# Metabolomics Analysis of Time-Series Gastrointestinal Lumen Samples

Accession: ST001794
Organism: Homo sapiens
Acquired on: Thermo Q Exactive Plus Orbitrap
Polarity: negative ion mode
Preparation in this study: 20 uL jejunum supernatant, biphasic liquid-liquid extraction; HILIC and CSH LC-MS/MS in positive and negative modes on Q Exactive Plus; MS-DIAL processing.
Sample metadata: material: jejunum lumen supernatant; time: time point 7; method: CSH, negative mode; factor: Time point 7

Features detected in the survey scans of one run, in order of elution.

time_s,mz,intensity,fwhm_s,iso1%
578,347.0101,1.1e5,5,-
578,469.0276,2.2e5,7,-
578,226.0896,1.5e5,6,-
578,211.2264,2.4e5,6,-
578,135.0343,2.0e5,3,-
578,232.9784,1.5e5,9,-
578,227.2007,1.2e5,8,-
579,212.9263,2.6e5,3,-
579,819.6374,2.5e5,16,78
579,413.0018,1.8e5,11,-
579,805.6218,1.2e5,4,-
579,370.2429,1.1e5,7,-
579,409.2438,1.6e5,2,-
579,322.8930,7.2e4,13,-
580,344.9293,2.2e5,13,-
580,398.9860,2.2e5,4,-
580,384.9703,1.2e5,15,-
580,508.9838,1.1e5,13,-
580,777.5903,6.9e4,5,-
581,155.9454,1.7e5,3,-
581,352.9769,1.4e5,3,-
581,284.9895,4.2e5,200,-
581,212.0991,1.4e5,3,-
581,270.9741,1.4e5,4,-
581,172.9527,6.8e4,3,-
582,212.0517,2.1e5,4,-
582,126.0908,1.5e5,3,-
582,176.9481,1.3e5,4,-
582,486.8988,1.1e5,5,-
582,160.9722,6.8e4,20,-
583,434.9796,1.2e5,10,-
583,277.0274,9.6e4,18,-
583,306.0256,1.9e5,10,-
583,334.9493,1.3e5,4,-
583,129.0906,1.2e5,7,-
584,137.0260,2.4e5,4,-
584,135.0343,2.3e5,4,-
584,450.3137,1.2e5,11,-
584,174.9909,1.1e5,4,-
584,232.9644,7.0e4,5,-
584,297.1521,6.8e4,5,-
584,138.0181,6.8e4,14,-
585,158.9703,6.9e4,11,-
585,383.1735,1.3e5,9,-
586,483.3261,1.5e5,3,-
586,370.2428,1.4e5,4,-
586,405.3028,1.2e5,5,-
586,212.0383,9.0e4,3,-
586,234.9809,7.5e4,13,-
587,135.0343,2.5e5,5,-
587,141.0087,1.7e5,5,-
587,143.0196,3.3e5,39,-
587,146.0233,1.2e5,5,-
587,215.0808,7.0e4,2,-
587,212.9259,2.3e5,4,-
587,352.9767,1.6e5,2,-
587,213.0889,1.4e5,4,-
587,218.9625,1.2e5,8,-
588,819.6376,2.6e5,15,-
589,159.9774,1.0e5,24,-
589,240.9445,2.0e5,3,-
589,166.9924,6.8e4,12,-
590,118.0282,2.5e5,6,-
590,137.0260,2.7e5,5,-
590,226.0897,1.4e5,3,-
590,266.9623,1.2e5,10,-
591,262.9265,1.5e5,2,-
591,795.5931,1.3e5,4,31
591,119.0235,1.3e5,7,-
591,370.2433,7.1e4,4,-
592,297.9965,7.7e4,7,-
592,129.0542,6.7e4,14,-
592,135.0343,2.7e5,6,-
592,430.9675,7.2e4,4,-
592,127.0360,6.7e4,17,-
593,154.9947,9.7e4,10,-
594,468.9681,1.3e5,3,-
594,141.0214,3.1e5,3,-
594,227.2007,1.2e5,41,-
595,233.9229,1.7e5,2,-
595,217.0381,1.6e5,5,-
595,292.8906,2.0e5,3,-
595,286.1105,1.4e5,5,-
595,226.0535,7.0e4,4,-
596,314.9268,3.5e5,73,-
596,148.1117,1.7e5,6,-
596,143.9898,1.2e5,2,-
596,212.0959,3.3e5,12,-
596,212.0480,2.0e5,2,-
596,332.2697,7.0e4,2,-
597,141.0090,2.1e5,8,-
597,347.0100,1.5e5,5,-
597,891.6761,6.7e4,4,-
597,141.0459,2.5e5,20,-
597,445.3527,6.9e4,3,-
597,405.3031,6.8e4,2,-
598,274.9709,7.6e4,10,-
598,334.1056,6.9e4,7,-
598,157.0105,6.9e4,9,-
598,135.0343,2.4e5,5,-
599,440.9477,1.6e5,6,-
599,455.2483,1.1e5,3,-
599,220.0190,7.4e4,29,-
599,359.0302,7.2e4,12,-
599,434.9799,7.1e4,3,-
599,212.0993,2.0e5,5,-
599,212.1038,1.1e5,4,-
599,213.0145,7.2e4,31,-
600,426.9320,2.2e5,5,-
600,619.4604,1.6e5,3,-
600,455.0488,6.8e4,4,-
600,820.6422,6.6e4,5,-
601,212.9266,3.4e5,5,-
601,211.2265,3.1e5,8,-
601,379.2673,1.8e5,3,-
601,213.0891,1.6e5,5,-
601,404.9504,1.4e5,14,-
601,199.1694,1.3e5,2,-
601,129.0542,7.3e4,40,-
601,387.0614,6.9e4,8,-
601,270.9741,6.6e4,3,-
602,212.1345,4.9e5,4,-
602,486.8989,1.2e5,4,-
602,297.9968,6.8e4,5,-
603,135.0344,2.6e5,6,-
603,363.2562,1.3e5,17,-
603,212.0417,1.2e5,3,-
603,212.1096,9.6e4,4,-
603,173.9561,2.0e5,10,-
603,465.3244,7.5e4,32,-
603,577.4131,2.1e5,4,-
603,234.9809,7.2e4,8,-
603,365.2660,6.8e4,3,-
604,137.0260,2.6e5,25,-
604,311.1677,2.6e5,28,-
604,263.0119,2.2e5,4,-
604,213.1342,1.7e5,27,-
604,370.8675,1.0e5,39,-
604,383.1736,6.8e4,15,-
604,414.8862,7.6e4,4,-
605,212.0958,2.4e5,6,-
605,176.9481,1.1e5,6,-
605,218.9624,7.1e4,3,-
605,310.9012,1.5e5,3,-
605,418.9117,1.4e5,10,-
605,297.1522,7.7e4,11,-
606,336.9088,1.8e5,2,-
606,140.9862,1.6e5,3,-
606,341.1264,6.6e4,4,-
607,171.0186,6.7e4,4,-
607,215.0808,9.4e4,8,-
607,212.0517,2.7e5,12,-
607,483.3263,1.3e5,9,-
607,278.9381,1.1e5,6,-
608,213.0891,1.7e5,4,-
608,171.1014,1.6e5,4,-
608,226.0897,1.4e5,6,-
608,508.9351,1.4e5,3,-
608,256.9561,1.2e5,10,-
608,270.9744,7.3e4,7,-
608,211.2272,2.1e5,3,-
608,412.9652,1.2e5,10,-
608,246.9801,7.3e4,6,-
608,331.0356,6.9e4,9,-
609,135.0344,2.3e5,6,-
609,404.8959,1.3e5,16,-
609,188.9703,1.8e5,6,-
609,196.0238,1.0e5,24,-
610,232.9643,1.0e5,8,-
611,140.9843,3.0e5,9,-
611,405.3026,1.1e5,4,-
611,235.9722,6.9e4,15,-
612,218.9625,6.9e4,4,-
612,348.9650,1.9e5,2,-
612,269.0876,1.4e5,7,-
612,820.6408,6.8e4,2,-
612,142.0218,6.7e4,4,-
613,116.9270,2.0e5,2,-
613,286.9110,1.6e5,2,-
613,135.0343,2.5e5,5,-
614,322.9473,1.7e5,2,-
614,316.9833,2.5e5,4,-
614,463.0112,1.8e5,2,-
614,156.9424,1.4e5,4,-
615,494.9197,1.5e5,23,-
615,383.1735,1.4e5,2,-
615,215.0807,9.5e4,7,-
615,434.9797,1.1e5,17,-
615,482.3319,7.7e4,30,-
615,341.1262,6.8e4,5,-
615,382.9549,6.6e4,4,-
616,468.9688,1.4e5,10,-
616,234.9808,7.4e4,12,-
616,891.6757,1.6e5,4,-
616,387.0614,1.5e5,3,-
617,302.0877,7.5e4,10,-
618,135.0343,2.2e5,5,-
618,160.9723,1.2e5,7,-
618,116.9709,3.6e5,58,-
619,412.9649,1.2e5,5,-
